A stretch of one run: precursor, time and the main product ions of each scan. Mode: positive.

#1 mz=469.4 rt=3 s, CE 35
# m/z	Relative
235.1	999
297.1	47
413.0	46
423.0	46
424.1	107
425.0	193
428.8	87
448.9	42
450.1	45
451.0	95

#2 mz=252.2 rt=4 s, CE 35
# m/z	Relative
173.0	11
174.1	16
175.1	38
207.1	999
208.1	111
232.9	14
235.1	14

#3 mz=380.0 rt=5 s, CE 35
# m/z	Relative
130.2	25
131.2	12
310.0	203
311.1	548
312.0	999
313.0	131

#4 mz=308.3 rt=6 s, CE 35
# m/z	Relative
202.0	437
235.2	267
244.1	999
245.1	291
261.1	572
265.8	741
266.9	462
280.0	914
289.2	303
290.0	640

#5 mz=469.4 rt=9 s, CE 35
# m/z	Relative
235.3	999
413.0	34
422.0	36
423.0	87
424.0	151
425.1	50
427.9	49
428.9	56
450.9	135
453.0	54

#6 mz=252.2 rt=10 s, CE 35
# m/z	Relative
117.1	13
175.2	27
207.1	999
208.1	105
210.9	15
233.3	15
235.1	11

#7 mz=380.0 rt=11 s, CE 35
# m/z	Relative
130.3	16
310.1	224
311.0	386
311.9	999
313.0	145

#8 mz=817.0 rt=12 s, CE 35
# m/z	Relative
344.0	85
346.0	140
437.9	406
438.9	71
439.9	999
441.0	136
442.0	333
457.5	95
531.8	68
534.0	95

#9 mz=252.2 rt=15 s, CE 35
# m/z	Relative
173.0	10
175.3	21
207.0	999
208.0	111

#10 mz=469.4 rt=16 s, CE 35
# m/z	Relative
235.2	999
423.3	83
424.1	104
427.9	40
441.9	41
449.5	44
450.8	66
451.9	42
452.8	64
458.8	44

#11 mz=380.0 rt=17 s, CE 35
# m/z	Relative
130.1	16
310.0	172
310.9	405
311.9	999
312.9	142

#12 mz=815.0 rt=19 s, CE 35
# m/z	Relative
344.0	148
345.9	161
438.0	999
438.9	204
439.9	919
440.9	108
442.0	174
457.5	113
531.9	132
534.0	136

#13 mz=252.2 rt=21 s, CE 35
# m/z	Relative
117.0	15
173.2	10
175.1	30
197.2	10
207.1	999
208.2	95
233.1	12

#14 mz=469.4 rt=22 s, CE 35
# m/z	Relative
235.1	999
297.0	52
421.9	46
423.0	75
424.2	88
425.2	49
427.9	80
428.9	62
439.7	54
451.8	40

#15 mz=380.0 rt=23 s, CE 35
# m/z	Relative
130.2	13
310.0	183
311.0	386
312.0	999
313.1	128

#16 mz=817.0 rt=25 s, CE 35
# m/z	Relative
344.0	105
346.0	187
438.0	454
439.0	86
440.0	999
441.0	190
441.9	406
533.9	159
536.0	84
619.1	83

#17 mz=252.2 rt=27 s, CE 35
# m/z	Relative
114.9	12
173.1	14
174.6	18
175.3	11
207.0	999
208.2	102
235.0	18

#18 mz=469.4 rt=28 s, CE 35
# m/z	Relative
235.2	999
297.1	37
413.2	38
423.0	80
424.1	44
424.9	66
428.8	58
439.6	45
450.7	58
452.0	73

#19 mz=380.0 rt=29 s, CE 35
# m/z	Relative
130.2	14
310.0	175
311.0	386
311.9	999
313.1	132

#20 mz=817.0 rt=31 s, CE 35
# m/z	Relative
242.0	67
343.9	84
346.0	174
438.0	490
439.2	132
440.0	999
441.0	131
442.0	367
457.5	99
533.8	117

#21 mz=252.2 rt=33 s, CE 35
# m/z	Relative
133.0	10
151.0	10
173.1	11
174.0	11
175.2	33
207.1	999
208.1	102
211.0	10
230.6	10
235.1	10

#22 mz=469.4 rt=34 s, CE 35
# m/z	Relative
235.2	999
397.5	34
421.9	33
423.0	65
423.9	104
425.3	61
427.0	51
433.2	33
450.9	45
453.0	77

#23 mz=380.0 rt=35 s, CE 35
# m/z	Relative
130.2	16
310.1	170
311.0	415
312.0	999
313.0	144

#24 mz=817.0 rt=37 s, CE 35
# m/z	Relative
344.0	116
346.0	178
437.9	512
439.3	172
440.0	999
441.0	160
441.9	491
457.6	102
533.9	164
618.9	94

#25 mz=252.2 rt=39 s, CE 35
# m/z	Relative
117.2	10
173.0	19
175.2	30
207.0	999
208.2	132
211.1	18

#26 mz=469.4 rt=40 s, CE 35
# m/z	Relative
235.2	999
422.9	51
424.0	92
425.0	69
428.2	64
429.0	56
433.4	29
451.0	41
451.9	45
453.1	41

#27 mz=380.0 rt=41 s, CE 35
# m/z	Relative
130.3	14
310.0	241
311.1	560
312.0	999
313.0	125

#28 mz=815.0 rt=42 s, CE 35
# m/z	Relative
242.1	104
344.0	208
345.9	159
437.9	987
438.9	132
440.0	999
442.1	204
455.4	104
532.0	187
534.0	208

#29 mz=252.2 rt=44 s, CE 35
# m/z	Relative
117.0	13
173.0	15
175.1	40
207.1	999
208.0	106

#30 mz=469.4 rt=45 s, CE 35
# m/z	Relative
235.2	999
237.3	35
421.8	37
422.9	80
424.0	99
424.8	45
426.9	50
427.8	65
428.7	36
451.3	82

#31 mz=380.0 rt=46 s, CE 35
# m/z	Relative
309.9	229
310.9	433
311.9	999
312.9	122

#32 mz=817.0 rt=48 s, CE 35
# m/z	Relative
346.2	121
438.0	379
439.0	115
440.0	999
441.0	185
441.9	396
455.4	72
457.7	89
533.9	109
619.1	74

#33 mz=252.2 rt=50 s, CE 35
# m/z	Relative
117.1	12
173.0	13
174.3	11
175.0	16
195.1	11
207.1	999
208.2	92
210.0	14
211.1	13
235.3	11

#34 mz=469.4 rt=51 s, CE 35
# m/z	Relative
235.2	999
357.1	33
422.0	35
423.1	39
423.9	87
425.1	66
427.6	43
429.0	54
450.9	30
452.0	47

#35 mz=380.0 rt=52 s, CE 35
# m/z	Relative
130.1	11
310.0	211
311.1	565
312.0	999
313.0	114

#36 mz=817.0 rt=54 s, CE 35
# m/z	Relative
344.0	107
346.0	173
348.0	65
437.9	460
439.0	99
439.9	999
440.9	158
441.9	381
457.7	72
533.9	114

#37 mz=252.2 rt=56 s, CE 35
# m/z	Relative
173.0	10
174.1	18
175.1	28
195.1	14
207.0	999
208.1	86
233.0	12
235.2	11

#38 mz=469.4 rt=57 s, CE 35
# m/z	Relative
235.2	999
236.4	43
421.7	48
422.9	88
423.9	84
426.8	65
427.8	41
429.0	63
450.9	55
453.0	65

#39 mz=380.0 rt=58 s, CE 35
# m/z	Relative
130.2	18
310.0	167
311.0	423
312.0	999
313.0	118

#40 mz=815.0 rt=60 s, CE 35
# m/z	Relative
344.0	182
346.0	172
437.9	986
438.9	152
439.9	999
441.1	137
442.1	179
455.6	116
531.9	154
533.9	139

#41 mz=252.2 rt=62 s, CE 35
# m/z	Relative
151.1	13
173.0	11
174.0	13
175.0	28
207.1	999
208.1	99
211.1	16
232.9	13
235.2	14

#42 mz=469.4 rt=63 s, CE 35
# m/z	Relative
235.2	999
297.0	41
413.3	37
423.2	34
424.0	74
425.3	94
428.5	38
429.1	41
446.2	42
451.0	40

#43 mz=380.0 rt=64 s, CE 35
# m/z	Relative
130.2	10
310.0	171
311.0	478
311.9	999
312.9	145

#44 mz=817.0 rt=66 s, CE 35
# m/z	Relative
344.1	88
346.0	139
348.0	69
438.0	455
439.1	89
440.0	999
441.1	218
441.9	361
457.4	90
533.9	130

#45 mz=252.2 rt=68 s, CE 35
# m/z	Relative
173.1	14
174.0	12
175.1	37
195.1	12
207.1	999
208.0	81
210.0	11
235.2	12

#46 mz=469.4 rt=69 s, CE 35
# m/z	Relative
235.1	999
297.0	51
422.8	80
423.9	107
425.3	47
428.4	68
441.7	29
449.7	34
450.8	36
451.9	36

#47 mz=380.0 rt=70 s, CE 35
# m/z	Relative
309.9	165
311.0	402
311.9	999
313.1	145

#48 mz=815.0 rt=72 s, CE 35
# m/z	Relative
242.1	112
343.9	172
346.0	133
437.9	999
439.0	138
440.0	973
441.0	122
442.0	192
531.9	130
534.1	146

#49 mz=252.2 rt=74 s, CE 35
# m/z	Relative
151.1	16
175.1	30
195.3	21
197.0	12
207.0	999
208.1	115
233.0	16
235.0	15

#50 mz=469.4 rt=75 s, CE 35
# m/z	Relative
235.3	999
333.0	44
412.9	38
422.9	70
424.0	113
425.1	35
426.7	46
427.7	45
451.5	48
452.7	39

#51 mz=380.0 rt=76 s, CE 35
# m/z	Relative
130.2	14
310.0	272
311.0	372
311.9	999
313.0	116

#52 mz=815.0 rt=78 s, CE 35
# m/z	Relative
242.1	96
343.9	164
346.0	120
438.0	875
438.9	170
440.0	999
441.9	152
455.6	91
532.0	186
533.9	150

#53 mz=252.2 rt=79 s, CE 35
# m/z	Relative
174.3	12
175.1	18
207.0	999
208.1	90
211.0	16
235.1	15

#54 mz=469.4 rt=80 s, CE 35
# m/z	Relative
235.2	999
412.3	42
423.2	75
425.1	59
428.0	65
429.0	64
449.9	35
450.9	67
451.5	35
452.9	54

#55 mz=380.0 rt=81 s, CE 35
# m/z	Relative
309.4	19
310.0	180
311.0	426
312.0	999
313.1	115

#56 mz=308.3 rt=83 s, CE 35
# m/z	Relative
202.1	349
235.1	320
244.0	999
245.0	397
246.0	449
261.1	257
265.9	382
280.0	675
282.1	636
290.0	276

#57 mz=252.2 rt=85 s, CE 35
# m/z	Relative
173.1	15
174.4	13
175.1	27
197.1	10
207.1	999
208.2	69
230.6	10

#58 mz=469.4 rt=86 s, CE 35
# m/z	Relative
235.3	999
396.5	34
421.9	47
422.9	73
424.0	129
425.2	66
428.4	41
451.0	44
451.9	37
453.6	37

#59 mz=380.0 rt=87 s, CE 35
# m/z	Relative
130.2	10
310.0	151
311.0	422
311.9	999
312.9	145

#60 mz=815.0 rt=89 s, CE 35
# m/z	Relative
242.1	127
343.8	204
346.0	170
437.9	999
439.0	180
439.9	933
442.0	203
455.5	142
531.9	190
533.8	143

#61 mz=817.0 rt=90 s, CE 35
# m/z	Relative
344.0	109
345.9	202
438.0	379
439.2	123
439.9	999
440.9	166
441.9	425
457.7	73
533.9	112
619.1	76

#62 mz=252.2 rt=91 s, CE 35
# m/z	Relative
175.1	20
207.1	999
208.2	89

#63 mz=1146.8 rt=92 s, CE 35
# m/z	Relative
1043.4	13
1101.4	999
1102.4	42

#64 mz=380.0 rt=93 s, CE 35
# m/z	Relative
310.0	162
311.0	396
311.9	999
312.9	123

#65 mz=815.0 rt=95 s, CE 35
# m/z	Relative
242.1	110
344.0	189
346.0	215
437.9	999
438.9	175
439.9	996
442.0	179
457.6	109
531.9	139
534.0	118

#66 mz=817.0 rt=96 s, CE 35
# m/z	Relative
344.0	104
345.9	152
438.0	442
439.0	113
440.0	999
440.9	179
441.9	416
457.5	95
531.9	90
534.0	114

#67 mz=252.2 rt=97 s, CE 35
# m/z	Relative
151.2	12
173.0	13
175.1	23
195.0	12
207.1	999
208.2	90
211.2	13
235.1	11

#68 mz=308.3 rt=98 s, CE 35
# m/z	Relative
201.9	389
235.2	606
244.1	999
246.1	675
261.1	290
265.9	511
268.0	304
279.9	606
282.1	844
289.7	398

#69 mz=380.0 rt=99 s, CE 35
# m/z	Relative
130.1	16
310.0	179
311.0	422
311.9	999
312.9	126

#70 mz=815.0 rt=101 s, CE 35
# m/z	Relative
343.9	189
346.0	139
438.0	899
439.0	119
439.9	999
441.0	127
442.0	188
455.7	94
531.9	123
533.9	169

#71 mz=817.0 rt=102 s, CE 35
# m/z	Relative
242.1	100
344.1	89
346.0	164
438.0	453
439.2	171
440.0	999
441.0	168
441.9	328
457.5	92
534.0	184

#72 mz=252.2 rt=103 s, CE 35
# m/z	Relative
151.2	14
173.1	11
175.2	21
207.1	999
208.1	102
210.1	11
234.8	13

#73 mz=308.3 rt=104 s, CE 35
# m/z	Relative
202.0	397
235.2	374
244.0	999
245.1	328
246.0	468
261.2	208
265.8	499
280.0	714
282.0	636
289.8	344

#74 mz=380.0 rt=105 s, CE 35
# m/z	Relative
130.2	18
310.0	168
310.9	400
311.9	999
312.9	106

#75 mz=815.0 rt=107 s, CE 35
# m/z	Relative
344.0	193
346.0	161
438.0	999
439.2	193
440.0	874
442.0	194
455.5	98
457.7	98
531.9	115
533.9	136

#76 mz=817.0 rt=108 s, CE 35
# m/z	Relative
343.9	102
346.0	151
438.0	470
439.9	999
441.0	171
442.1	335
444.0	70
457.3	70
534.0	104
619.1	78

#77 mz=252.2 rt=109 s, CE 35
# m/z	Relative
151.1	11
174.1	11
175.1	37
207.0	999
208.1	71
210.0	11
210.9	11
234.3	11
235.1	14

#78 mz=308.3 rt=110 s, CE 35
# m/z	Relative
202.1	392
235.3	243
244.1	999
245.1	328
246.0	412
261.1	201
265.9	484
268.0	217
280.0	696
282.1	541

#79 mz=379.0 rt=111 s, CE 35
# m/z	Relative
130.3	27
309.9	999
310.9	147
311.9	291

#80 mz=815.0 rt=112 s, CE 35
# m/z	Relative
242.2	85
343.9	163
346.0	152
438.0	855
439.0	159
439.9	999
440.9	85
442.0	178
532.0	146
534.1	125

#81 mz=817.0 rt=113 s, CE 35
# m/z	Relative
344.0	103
345.9	205
438.0	406
439.2	105
439.9	999
440.9	151
442.0	353
457.5	138
531.9	79
534.0	151

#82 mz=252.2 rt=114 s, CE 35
# m/z	Relative
174.0	11
175.1	29
197.2	13
207.0	999
208.1	71
232.9	18

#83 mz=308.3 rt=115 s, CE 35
# m/z	Relative
201.9	446
235.2	719
244.1	999
245.1	275
246.0	665
261.2	288
265.8	456
280.1	515
282.1	898
290.0	301

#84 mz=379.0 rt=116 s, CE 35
# m/z	Relative
130.2	16
310.0	999
311.1	144
312.1	261

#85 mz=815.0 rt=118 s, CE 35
# m/z	Relative
344.0	160
346.0	154
437.9	892
439.0	177
440.0	999
441.1	113
442.0	209
457.7	90
532.0	135
533.9	92

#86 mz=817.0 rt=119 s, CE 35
# m/z	Relative
343.9	123
346.0	133
438.0	373
439.0	88
440.0	999
441.1	187
442.0	352
457.5	102
533.9	102
619.0	69

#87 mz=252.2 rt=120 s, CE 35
# m/z	Relative
117.1	11
172.9	15
174.0	15
175.0	35
207.1	999
208.1	117
235.1	15

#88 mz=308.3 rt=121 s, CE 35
# m/z	Relative
201.9	470
235.1	364
244.0	999
246.0	713
261.1	299
265.9	583
268.0	354
280.0	700
282.0	987
290.0	295

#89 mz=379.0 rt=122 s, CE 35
# m/z	Relative
130.3	29
309.9	999
310.9	132
311.9	311

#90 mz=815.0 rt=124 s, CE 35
# m/z	Relative
344.0	189
346.0	136
437.9	997
438.9	185
440.0	999
442.0	171
455.4	116
457.5	115
532.0	146
534.0	152

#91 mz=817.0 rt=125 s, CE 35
# m/z	Relative
242.1	79
344.0	104
346.0	159
438.0	478
440.0	999
441.0	177
442.0	338
457.6	75
534.0	127
536.0	78

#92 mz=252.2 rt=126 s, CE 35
# m/z	Relative
173.2	19
175.2	19
197.0	11
207.1	999
208.2	90
210.1	12
211.0	21
233.2	12
235.2	12

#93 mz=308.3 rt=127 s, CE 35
# m/z	Relative
202.1	334
235.2	257
244.1	999
245.1	361
246.0	512
265.9	482
268.1	262
280.0	686
282.0	535
290.0	247

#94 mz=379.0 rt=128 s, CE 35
# m/z	Relative
130.2	18
310.0	999
310.9	138
311.9	328

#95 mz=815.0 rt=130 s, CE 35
# m/z	Relative
344.0	194
346.1	176
437.9	903
439.0	150
439.9	999
441.1	90
442.1	179
455.5	97
531.9	112
533.9	111

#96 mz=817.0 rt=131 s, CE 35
# m/z	Relative
344.0	98
345.9	161
348.0	70
438.0	427
439.0	67
439.9	999
441.0	179
441.9	355
457.6	78
533.8	161

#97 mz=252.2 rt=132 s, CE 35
# m/z	Relative
117.2	14
173.1	12
174.1	12
175.0	28
207.1	999
208.2	88
210.2	11
234.2	14

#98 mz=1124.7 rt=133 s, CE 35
# m/z	Relative
994.5	39
995.5	40
1065.7	999
1066.6	558
1067.6	200
1068.7	38
1095.6	39
1105.6	217
1106.6	153
1107.6	48

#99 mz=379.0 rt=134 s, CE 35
# m/z	Relative
130.1	20
310.0	999
311.0	147
312.0	291

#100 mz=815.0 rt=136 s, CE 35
# m/z	Relative
344.0	139
346.0	147
437.9	906
439.0	165
440.0	999
441.0	129
442.0	214
457.4	108
531.8	163
533.9	112

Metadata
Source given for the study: Lotus japonicus
MS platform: LTQ-FT (Thermo Fisher Scientific)
Sample: ecotype: MG-20; organism: Lotus japonicus; tissue: stem
Data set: Metabolic profiling of flavonoids in Lotus japonicus
